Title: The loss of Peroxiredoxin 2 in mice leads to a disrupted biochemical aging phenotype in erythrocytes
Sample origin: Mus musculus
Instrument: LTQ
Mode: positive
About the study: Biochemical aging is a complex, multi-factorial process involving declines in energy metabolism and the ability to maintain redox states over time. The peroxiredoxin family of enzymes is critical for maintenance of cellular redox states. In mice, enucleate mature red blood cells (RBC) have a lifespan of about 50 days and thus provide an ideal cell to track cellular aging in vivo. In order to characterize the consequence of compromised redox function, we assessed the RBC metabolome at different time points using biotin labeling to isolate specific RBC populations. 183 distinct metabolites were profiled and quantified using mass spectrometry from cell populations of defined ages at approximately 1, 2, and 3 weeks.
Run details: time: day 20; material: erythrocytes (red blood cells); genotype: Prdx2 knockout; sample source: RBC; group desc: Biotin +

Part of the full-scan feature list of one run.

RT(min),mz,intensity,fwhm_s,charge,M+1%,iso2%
6.44,213.1,2.7e4,23,-,-,-
6.44,390.3,1.9e4,3,-,-,-
6.44,393.4,1.9e4,4,-,-,-
6.44,214.1,1.8e4,24,-,-,-
6.44,335.3,1.2e4,8,-,-,-
6.45,369.3,4.6e4,20,-,-,-
6.45,188.1,3.1e4,16,-,-,-
6.45,299.1,2.5e4,26,-,-,-
6.45,238.1,1.4e4,17,-,-,-
6.45,275.1,1.2e4,4,-,-,-
6.45,363.2,1.1e4,1,-,-,-
6.45,156.2,1.6e4,7,-,-,-
6.45,343.5,1.0e4,2,-,-,-
6.46,322.3,1.4e4,9,-,-,-
6.46,332.4,1.2e4,1,-,-,-
6.46,170.1,3.9e4,26,-,-,-
6.46,125.2,1.4e4,24,-,-,-
6.47,137.1,3.4e4,20,-,-,-
6.47,105.1,3.2e4,31,-,-,-
6.47,162.1,3.1e4,22,-,-,-
6.47,127.2,2.9e4,26,-,-,-
6.47,138.2,2.3e4,26,-,-,-
6.47,104.2,2.3e4,20,-,-,-
6.47,118.2,2.0e4,13,-,-,-
6.47,115.2,1.8e4,34,-,-,-
6.47,140.2,1.6e4,19,-,-,-
6.48,336.1,1.4e4,6,-,-,-
6.48,122.2,1.2e4,13,-,-,-
6.48,99.4,6.8e3,3,-,-,-
6.48,370.3,2.0e4,11,-,-,-
6.48,535.9,7.3e3,2,-,-,-
6.48,439.2,6.9e3,5,-,-,-
6.49,178.0,4.1e4,50,-,-,-
6.50,113.2,1.2e4,18,-,-,-
6.51,411.9,2.8e4,6,-,-,-
6.51,406.5,9.7e3,4,-,-,-
6.51,353.5,9.7e3,3,-,-,-
6.51,540.0,6.9e3,7,-,-,-
6.53,805.8,1.5e4,3,-,-,-
6.53,390.4,1.1e4,2,-,-,-
6.53,606.8,8.6e3,8,1,25,-
6.53,117.1,1.6e4,33,-,-,-
6.53,409.9,1.5e4,9,-,-,-
6.53,351.0,6.8e3,3,-,-,-
6.54,329.7,2.0e4,5,-,-,-
6.54,482.8,1.8e4,19,-,-,-
6.54,353.1,7.3e3,6,-,-,-
6.56,143.2,2.7e4,37,-,-,-
6.56,804.8,1.4e4,4,-,-,-
6.57,328.0,7.4e3,8,-,-,-
6.57,377.2,7.0e3,4,-,-,-
6.58,368.7,1.6e4,5,-,-,-
6.59,132.2,5.5e4,2,-,-,-
6.59,148.2,4.6e4,20,-,-,-
6.59,131.2,3.8e4,19,-,-,-
6.59,133.1,2.3e4,32,-,-,-
6.59,126.2,2.2e4,2,-,-,-
6.61,427.0,7.4e3,3,-,-,-
6.61,413.4,6.9e3,4,-,-,-
6.62,409.2,1.0e4,4,-,-,-
6.63,805.9,7.2e3,4,-,-,-
6.65,120.2,1.0e4,27,-,-,-
6.68,805.5,7.8e3,4,-,-,-
6.72,314.1,8.0e3,10,-,-,-
6.77,805.7,7.4e3,3,-,-,-
6.77,390.4,7.4e3,6,-,-,-
6.85,412.5,7.2e3,6,-,-,-
6.94,410.1,1.1e4,12,-,-,-
6.96,412.3,7.0e3,4,-,-,-
6.99,329.3,9.8e3,2,-,-,-
7.06,411.9,8.4e3,11,-,-,-
7.18,394.4,3.8e4,9,-,-,-
7.18,410.6,9.0e3,10,-,-,-
7.19,336.8,1.7e4,31,1,34,-
7.21,409.2,7.5e3,3,-,-,-
7.29,336.2,1.0e4,7,-,-,-
7.37,412.0,8.4e3,5,-,-,-
7.38,410.2,7.9e3,4,-,-,-
7.40,394.4,5.6e4,4,-,-,-
7.41,411.1,1.7e4,6,-,-,-
